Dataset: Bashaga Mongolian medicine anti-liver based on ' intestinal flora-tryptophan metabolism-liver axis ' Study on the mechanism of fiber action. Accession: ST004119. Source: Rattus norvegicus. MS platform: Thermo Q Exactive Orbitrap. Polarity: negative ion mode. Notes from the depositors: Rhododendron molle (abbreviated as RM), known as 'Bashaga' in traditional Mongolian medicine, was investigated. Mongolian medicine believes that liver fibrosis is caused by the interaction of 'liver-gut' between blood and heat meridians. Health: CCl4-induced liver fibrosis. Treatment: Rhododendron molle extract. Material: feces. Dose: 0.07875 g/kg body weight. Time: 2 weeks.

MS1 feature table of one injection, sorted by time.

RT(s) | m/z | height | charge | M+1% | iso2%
624 | 115.915 | 1.4e5 | - | - | -
624 | 130.928 | 9.1e4 | - | - | -
624 | 519.073 | 7.1e4 | - | - | -
624 | 365.142 | 5.8e4 | - | - | -
626 | 116.931 | 1.5e5 | - | - | -
626 | 427.179 | 6.8e4 | - | - | -
626 | 285.841 | 5.5e4 | - | - | -
626 | 116.962 | 5.0e4 | - | - | -
626 | 440.136 | 4.3e4 | - | - | -
626 | 306.919 | 4.2e4 | - | - | -
628 | 256.846 | 4.7e5 | - | - | -
628 | 118.926 | 4.6e5 | - | - | -
628 | 327.290 | 2.2e5 | 1 | 28 | -
628 | 386.291 | 1.7e5 | - | - | -
628 | 274.885 | 9.3e4 | - | - | -
628 | 338.761 | 8.9e4 | - | - | -
628 | 306.823 | 6.8e4 | - | - | -
628 | 517.075 | 6.5e4 | - | - | -
628 | 493.335 | 5.2e4 | - | - | -
628 | 531.241 | 4.6e4 | - | - | -
628 | 304.937 | 4.1e4 | - | - | -
628 | 391.897 | 4.1e4 | - | - | -
628 | 467.312 | 4.0e4 | - | - | -
631 | 439.246 | 3.6e5 | 1 | 22 | -
631 | 267.928 | 2.0e5 | - | - | -
631 | 378.301 | 1.9e5 | - | - | -
631 | 663.356 | 1.2e5 | 1 | 47 | -
631 | 174.886 | 9.9e4 | - | - | -
631 | 174.001 | 8.3e4 | - | - | -
631 | 378.753 | 6.3e4 | - | - | -
631 | 584.488 | 4.1e4 | - | - | -
631 | 353.164 | 3.9e4 | - | - | -
633 | 217.853 | 2.6e5 | - | - | -
633 | 447.348 | 2.0e5 | - | - | -
633 | 512.135 | 1.5e5 | - | - | -
633 | 257.846 | 1.2e5 | - | - | -
633 | 218.852 | 9.1e4 | - | - | -
633 | 511.308 | 5.4e4 | - | - | -
633 | 705.530 | 4.8e4 | - | - | -
633 | 323.909 | 4.6e4 | - | - | -
633 | 286.884 | 2.8e4 | - | - | -
635 | 417.301 | 3.1e5 | - | - | -
635 | 397.168 | 2.2e5 | - | - | -
635 | 118.898 | 1.1e5 | - | - | -
635 | 323.813 | 8.1e4 | - | - | -
635 | 631.490 | 6.0e4 | - | - | -
637 | 433.332 | 4.0e5 | 1 | 25 | -
637 | 388.286 | 2.7e5 | - | - | -
637 | 429.295 | 1.7e5 | - | - | -
637 | 533.257 | 1.3e5 | - | - | -
637 | 427.216 | 1.2e5 | - | - | -
637 | 157.011 | 1.1e5 | - | - | -
637 | 263.985 | 7.4e4 | - | - | -
637 | 102.955 | 4.7e4 | - | - | -
639 | 118.926 | 5.2e5 | - | - | -
639 | 352.286 | 2.2e5 | 1 | 13 | -
639 | 416.338 | 1.9e5 | - | - | -
639 | 355.322 | 1.5e5 | - | - | -
639 | 198.864 | 1.3e5 | - | - | -
639 | 150.888 | 1.1e5 | - | - | -
639 | 238.835 | 8.6e4 | - | - | -
639 | 298.156 | 5.7e4 | - | - | -
639 | 499.309 | 5.4e4 | - | - | -
639 | 116.936 | 3.7e4 | - | - | -
641 | 284.841 | 2.3e5 | - | - | -
641 | 356.161 | 1.2e5 | - | - | -
641 | 453.334 | 7.6e4 | - | - | -
641 | 422.289 | 6.4e4 | - | - | -
641 | 198.933 | 3.3e4 | - | - | -
641 | 418.916 | 2.9e4 | - | - | -
641 | 236.949 | 2.9e4 | - | - | -
643 | 137.023 | 2.0e5 | - | - | -
643 | 429.195 | 1.9e5 | - | - | -
643 | 115.915 | 1.6e5 | - | - | -
643 | 321.043 | 8.0e4 | - | - | -
643 | 369.174 | 7.6e4 | - | - | -
643 | 295.923 | 7.0e4 | - | - | -
643 | 471.348 | 6.4e4 | - | - | -
643 | 377.106 | 6.2e4 | - | - | -
643 | 443.247 | 5.9e4 | - | - | -
643 | 470.259 | 5.1e4 | - | - | -
643 | 117.931 | 2.8e4 | - | - | -
645 | 426.301 | 3.7e5 | - | - | -
645 | 401.163 | 1.4e5 | - | - | -
645 | 590.451 | 9.7e4 | - | - | -
645 | 477.304 | 8.0e4 | - | - | -
648 | 354.145 | 3.8e5 | - | - | -
648 | 488.136 | 2.0e5 | - | - | -
648 | 465.231 | 1.8e5 | - | - | -
648 | 438.120 | 1.3e5 | - | - | -
648 | 760.518 | 1.3e5 | - | - | -
648 | 489.231 | 9.9e4 | - | - | -
648 | 253.144 | 8.9e4 | - | - | -
648 | 433.224 | 6.7e4 | - | - | -
648 | 185.968 | 6.4e4 | - | - | -
648 | 157.970 | 6.3e4 | - | - | -
648 | 100.925 | 5.6e4 | - | - | -
648 | 220.846 | 4.8e4 | - | - | -
648 | 700.906 | 4.7e4 | - | - | -
648 | 123.901 | 4.5e4 | - | - | -
650 | 392.316 | 4.6e5 | - | - | -
650 | 461.364 | 3.1e5 | - | - | -
650 | 521.294 | 2.1e5 | 1 | 36 | -
650 | 221.081 | 1.1e5 | - | - | -
650 | 351.148 | 1.0e5 | - | - | -
650 | 493.335 | 5.2e4 | - | - | -
650 | 321.220 | 4.7e4 | - | - | -
650 | 145.050 | 3.0e4 | - | - | -
652 | 339.148 | 3.7e5 | - | - | -
652 | 383.189 | 2.2e5 | - | - | -
652 | 381.174 | 2.1e5 | 1 | 31 | -
652 | 454.226 | 1.6e5 | - | - | -
652 | 160.934 | 1.4e5 | - | - | -
652 | 279.009 | 1.3e5 | - | - | -
652 | 333.938 | 1.2e5 | - | - | -
652 | 470.323 | 1.0e5 | - | - | -
652 | 259.950 | 8.4e4 | - | - | -
652 | 539.304 | 7.3e4 | - | - | -
652 | 193.086 | 7.2e4 | - | - | -
652 | 847.540 | 5.9e4 | - | - | -
652 | 523.345 | 2.9e4 | - | - | -
654 | 397.168 | 1.4e5 | - | - | -
654 | 431.192 | 1.2e5 | - | - | -
654 | 237.061 | 1.1e5 | - | - | -
654 | 450.214 | 9.8e4 | - | - | -
654 | 566.276 | 9.0e4 | - | - | -
654 | 149.009 | 8.1e4 | - | - | -
654 | 481.226 | 6.6e4 | - | - | -
654 | 581.351 | 6.5e4 | - | - | -
654 | 213.015 | 5.2e4 | - | - | -
654 | 541.320 | 3.6e4 | - | - | -
656 | 455.317 | 4.1e5 | - | - | -
656 | 466.308 | 3.4e5 | - | - | -
656 | 439.379 | 2.4e5 | 1 | 20 | -
656 | 285.243 | 2.3e5 | 1 | 17 | -
656 | 181.071 | 2.3e5 | - | - | -
656 | 176.842 | 2.1e5 | - | - | -
656 | 614.536 | 1.7e5 | 1 | 31 | -
656 | 495.315 | 1.5e5 | - | - | -
656 | 115.886 | 1.4e5 | - | - | -
656 | 427.179 | 1.3e5 | - | - | -
656 | 552.296 | 1.1e5 | - | - | -
656 | 609.472 | 9.7e4 | - | - | -
656 | 197.962 | 9.4e4 | - | - | -
656 | 465.268 | 8.4e4 | - | - | -
656 | 116.893 | 8.3e4 | - | - | -
656 | 449.294 | 7.1e4 | - | - | -
656 | 457.332 | 7.0e4 | - | - | -
656 | 512.305 | 6.4e4 | - | - | -
656 | 492.344 | 3.9e4 | - | - | -
656 | 331.973 | 3.5e4 | - | - | -
656 | 115.929 | 3.2e4 | - | - | -
658 | 455.211 | 5.6e5 | - | - | -
658 | 248.960 | 4.3e5 | - | - | -
658 | 467.283 | 4.0e5 | 1 | 43 | -
658 | 316.948 | 3.9e5 | - | - | -
658 | 781.305 | 3.5e5 | - | - | -
658 | 631.526 | 3.4e5 | 1 | 42 | -
658 | 195.997 | 3.1e5 | - | - | -
658 | 671.437 | 3.0e5 | 1 | 24 | -
658 | 194.905 | 2.9e5 | - | - | -
658 | 115.915 | 2.6e5 | - | - | -
658 | 469.257 | 2.6e5 | - | - | -
658 | 399.184 | 2.2e5 | - | - | -
658 | 589.447 | 2.2e5 | - | - | -
658 | 301.033 | 2.1e5 | - | - | -
658 | 285.967 | 2.0e5 | - | - | -
658 | 627.411 | 2.0e5 | 1 | 18 | -
658 | 481.426 | 1.9e5 | - | - | -
658 | 715.462 | 1.9e5 | 1 | 41 | -
658 | 353.954 | 1.9e5 | - | - | -
658 | 279.233 | 1.8e5 | - | - | -
658 | 209.066 | 1.8e5 | - | - | -
658 | 384.935 | 1.6e5 | - | - | -
658 | 602.240 | 1.6e5 | - | - | -
658 | 265.951 | 1.5e5 | - | - | -
658 | 463.379 | 1.5e5 | - | - | -
658 | 383.353 | 1.5e5 | - | - | -
658 | 180.972 | 1.5e5 | - | - | -
658 | 180.839 | 1.3e5 | - | - | -
658 | 115.952 | 1.2e5 | - | - | -
658 | 759.487 | 1.2e5 | - | - | -
658 | 607.457 | 1.1e5 | - | - | -
658 | 447.345 | 1.1e5 | - | - | -
658 | 425.258 | 9.9e4 | - | - | -
658 | 328.052 | 9.8e4 | - | - | -
658 | 128.927 | 9.5e4 | - | - | -
658 | 462.141 | 9.2e4 | - | - | -
658 | 613.444 | 9.1e4 | - | - | -
658 | 353.200 | 8.7e4 | - | - | -
658 | 520.910 | 5.1e4 | - | - | -
658 | 587.431 | 4.0e4 | - | - | -
658 | 273.038 | 3.6e4 | - | - | -
660 | 458.323 | 4.1e5 | - | - | -
660 | 591.463 | 4.0e5 | - | - | -
660 | 146.921 | 2.4e5 | - | - | -
660 | 583.385 | 2.2e5 | 1 | 45 | -
660 | 178.842 | 2.1e5 | - | - | -
660 | 138.889 | 1.7e5 | - | - | -
660 | 329.028 | 1.6e5 | - | - | -
660 | 506.291 | 1.2e5 | 1 | 26 | -
660 | 543.330 | 1.2e5 | - | - | -
660 | 178.839 | 1.1e5 | - | - | -
660 | 467.328 | 9.9e4 | - | - | -
660 | 573.289 | 9.5e4 | - | - | -
660 | 803.515 | 9.1e4 | - | - | -
660 | 539.358 | 8.8e4 | - | - | -
660 | 615.494 | 8.0e4 | - | - | -
660 | 500.311 | 7.7e4 | - | - | -
660 | 401.925 | 7.6e4 | - | - | -
660 | 748.930 | 7.6e4 | - | - | -
660 | 539.337 | 6.5e4 | - | - | -
660 | 525.288 | 6.0e4 | - | - | -
660 | 115.927 | 5.4e4 | - | - | -
660 | 532.925 | 4.3e4 | - | - | -
660 | 574.451 | 3.0e4 | - | - | -
662 | 417.337 | 4.2e5 | 1 | 36 | -
662 | 457.317 | 2.1e5 | - | - | -
662 | 356.047 | 1.2e5 | - | - | -
662 | 337.205 | 1.1e5 | - | - | -
662 | 134.888 | 1.0e5 | - | - | -
662 | 473.363 | 8.0e4 | - | - | -
662 | 601.479 | 7.1e4 | - | - | -
662 | 116.933 | 5.5e4 | - | - | -
662 | 493.298 | 3.9e4 | - | - | -
665 | 354.301 | 5.6e5 | - | - | -
665 | 433.332 | 4.4e5 | - | - | -
665 | 412.289 | 1.3e5 | - | - | -
665 | 370.944 | 9.7e4 | - | - | -
665 | 584.220 | 7.4e4 | - | - | -
665 | 120.895 | 6.2e4 | - | - | -
665 | 384.192 | 6.2e4 | - | - | -
665 | 346.997 | 6.0e4 | - | - | -
665 | 463.342 | 3.3e4 | - | - | -
667 | 299.259 | 2.4e5 | - | - | -
667 | 376.853 | 4.8e4 | - | - | -
669 | 505.375 | 3.2e5 | - | - | -
669 | 284.841 | 2.1e5 | - | - | -
669 | 437.236 | 1.2e5 | - | - | -
669 | 430.353 | 1.2e5 | - | - | -
669 | 602.445 | 7.5e4 | - | - | -
669 | 519.278 | 6.7e4 | - | - | -
669 | 369.174 | 5.0e4 | - | - | -
669 | 128.034 | 4.6e4 | - | - | -
671 | 461.363 | 1.7e5 | 1 | 24 | -
671 | 479.283 | 9.4e4 | - | - | -
671 | 115.925 | 9.0e4 | - | - | -
671 | 352.905 | 4.8e4 | - | - | -
671 | 183.933 | 4.7e4 | - | - | -
671 | 426.801 | 3.8e4 | - | - | -
671 | 340.899 | 2.9e4 | - | - | -
673 | 499.309 | 2.2e5 | - | - | -
673 | 592.466 | 1.7e5 | - | - | -
673 | 455.210 | 1.5e5 | - | - | -
673 | 381.174 | 1.2e5 | - | - | -
673 | 157.011 | 6.4e4 | - | - | -
673 | 418.916 | 5.7e4 | - | - | -
673 | 691.387 | 4.7e4 | - | - | -
673 | 425.363 | 4.6e4 | - | - | -
673 | 440.136 | 3.1e4 | - | - | -
673 | 218.852 | 3.0e4 | - | - | -
675 | 549.364 | 3.6e5 | - | - | -
675 | 367.158 | 1.9e5 | 1 | 17 | -
675 | 367.264 | 1.4e5 | - | - | -
675 | 212.910 | 4.7e4 | - | - | -
677 | 405.174 | 5.2e5 | 1 | 28 | -
677 | 313.238 | 3.6e5 | - | - | -
677 | 119.946 | 2.1e5 | - | - | -
677 | 310.842 | 1.2e5 | - | - | -
677 | 452.896 | 6.4e4 | - | - | -
677 | 328.810 | 4.8e4 | - | - | -
677 | 144.916 | 4.6e4 | - | - | -
677 | 100.936 | 2.8e4 | - | - | -
679 | 340.286 | 1.7e5 | - | - | -
679 | 480.242 | 8.7e4 | - | - | -
679 | 490.151 | 7.0e4 | - | - | -
679 | 220.846 | 6.2e4 | - | - | -
679 | 204.924 | 5.9e4 | - | - | -
679 | 116.894 | 5.0e4 | - | - | -
682 | 417.337 | 5.1e5 | 1 | 30 | -
682 | 402.301 | 2.9e5 | - | - | -
682 | 463.343 | 2.6e5 | - | - | -
682 | 517.262 | 2.2e5 | - | - | -
682 | 485.325 | 1.2e5 | - | - | -
682 | 602.240 | 9.5e4 | - | - | -
682 | 543.335 | 8.0e4 | - | - | -
682 | 324.254 | 7.2e4 | - | - | -
682 | 238.835 | 6.1e4 | - | - | -
682 | 295.923 | 6.0e4 | - | - | -
682 | 173.965 | 4.0e4 | - | - | -
684 | 116.923 | 1.4e5 | - | - | -
684 | 537.320 | 8.7e4 | - | - | -
684 | 253.144 | 8.4e4 | - | - | -
684 | 121.943 | 8.3e4 | - | - | -
684 | 174.001 | 8.2e4 | - | - | -
686 | 511.309 | 4.4e5 | 1 | 27 | -
686 | 380.317 | 2.5e5 | 1 | 38 | -
686 | 314.879 | 1.6e5 | - | - | -
686 | 150.888 | 1.4e5 | - | - | -
686 | 575.380 | 1.2e5 | - | - | -
686 | 202.906 | 1.1e5 | - | - | -
686 | 350.928 | 1.1e5 | - | - | -
686 | 286.884 | 8.8e4 | - | - | -
686 | 764.901 | 7.3e4 | - | - | -
686 | 269.212 | 6.8e4 | - | - | -
686 | 495.278 | 6.7e4 | - | - | -
686 | 199.911 | 6.7e4 | - | - | -
686 | 195.810 | 6.0e4 | - | - | -
686 | 408.790 | 5.9e4 | - | - | -
686 | 498.297 | 5.6e4 | - | - | -
686 | 219.872 | 5.4e4 | - | - | -
686 | 493.335 | 5.3e4 | - | - | -
686 | 200.954 | 5.2e4 | - | - | -
686 | 367.918 | 5.2e4 | - | - | -
686 | 316.779 | 5.2e4 | - | - | -
686 | 397.813 | 4.8e4 | - | - | -
688 | 201.858 | 5.4e5 | - | - | -
688 | 222.840 | 4.8e5 | - | - | -
688 | 198.864 | 2.4e5 | - | - | -
688 | 323.813 | 1.5e5 | - | - | -
688 | 223.840 | 1.1e5 | - | - | -
688 | 456.839 | 8.3e4 | - | - | -
688 | 244.848 | 6.7e4 | - | - | -
688 | 399.856 | 6.4e4 | - | - | -
688 | 282.941 | 5.5e4 | - | - | -
688 | 387.935 | 5.5e4 | - | - | -
688 | 285.841 | 4.9e4 | - | - | -
688 | 145.050 | 4.6e4 | - | - | -
688 | 493.769 | 3.6e4 | - | - | -
688 | 266.985 | 2.8e4 | - | - | -
690 | 202.857 | 1.4e5 | - | - | -
690 | 485.348 | 6.1e4 | - | - | -
690 | 199.804 | 4.8e4 | - | - | -
690 | 482.928 | 4.7e4 | - | - | -
692 | 428.317 | 2.3e5 | - | - | -
692 | 235.820 | 1.6e5 | - | - | -
692 | 497.294 | 1.5e5 | - | - | -
692 | 227.906 | 9.7e4 | - | - | -
692 | 183.916 | 3.4e4 | - | - | -
694 | 299.259 | 3.7e5 | 1 | 25 | -
694 | 405.174 | 3.2e5 | - | - | -
694 | 467.283 | 3.2e5 | - | - | -
694 | 528.242 | 2.0e5 | - | - | -
694 | 194.905 | 1.6e5 | - | - | -
694 | 134.899 | 1.6e5 | - | - | -
694 | 197.807 | 8.9e4 | - | - | -
694 | 363.987 | 6.3e4 | - | - | -
694 | 367.246 | 3.0e4 | - | - | -
697 | 494.258 | 5.0e5 | 1 | 41 | -
697 | 615.495 | 3.0e5 | 1 | 39 | -
697 | 617.510 | 2.7e5 | 1 | 41 | -
697 | 138.889 | 2.5e5 | - | - | -
697 | 461.360 | 2.1e5 | - | - | -
697 | 539.304 | 2.1e5 | 1 | 38 | -
697 | 167.836 | 1.2e5 | - | - | -
697 | 587.500 | 1.1e5 | - | - | -
697 | 598.515 | 1.0e5 | - | - | -
697 | 118.898 | 9.9e4 | - | - | -
697 | 186.910 | 9.3e4 | - | - | -
697 | 180.841 | 9.2e4 | - | - | -
697 | 128.927 | 8.7e4 | - | - | -
697 | 481.333 | 6.4e4 | - | - | -
697 | 234.790 | 6.3e4 | - | - | -
699 | 394.332 | 4.5e5 | 1 | 25 | -
699 | 353.163 | 3.1e5 | - | - | -
699 | 569.285 | 2.1e5 | - | - | -
699 | 136.862 | 1.9e5 | - | - | -
699 | 134.888 | 1.8e5 | - | - | -
699 | 513.042 | 1.6e5 | - | - | -
699 | 508.318 | 1.0e5 | - | - | -
699 | 248.960 | 9.2e4 | - | - | -
699 | 180.999 | 7.0e4 | - | - | -
701 | 134.864 | 3.8e5 | - | - | -
701 | 216.880 | 3.1e5 | - | - | -
701 | 218.876 | 1.6e5 | - | - | -
701 | 169.833 | 1.6e5 | - | - | -
701 | 196.852 | 1.3e5 | - | - | -
701 | 155.865 | 1.3e5 | - | - | -
701 | 194.855 | 1.1e5 | - | - | -
701 | 259.950 | 9.6e4 | - | - | -
701 | 171.830 | 4.6e4 | - | - | -
701 | 220.873 | 4.3e4 | - | - | -
701 | 409.226 | 4.1e4 | - | - | -
701 | 113.923 | 3.5e4 | - | - | -
703 | 199.850 | 1.8e5 | - | - | -
703 | 153.868 | 1.7e5 | - | - | -
703 | 218.824 | 9.4e4 | - | - | -
703 | 374.879 | 8.3e4 | - | - | -
705 | 465.358 | 5.5e5 | - | - | -
705 | 519.278 | 4.5e5 | - | - | -
705 | 455.330 | 3.2e5 | - | - | -
705 | 236.817 | 3.0e5 | - | - | -
705 | 507.314 | 2.8e5 | - | - | -
705 | 411.384 | 2.2e5 | - | - | -
705 | 439.379 | 2.1e5 | 1 | 39 | -
705 | 589.447 | 1.7e5 | 1 | 54 | -
705 | 457.329 | 1.7e5 | - | - | -
705 | 545.294 | 1.6e5 | 1 | 45 | -
705 | 134.899 | 1.4e5 | - | - | -
705 | 371.861 | 1.4e5 | - | - | -
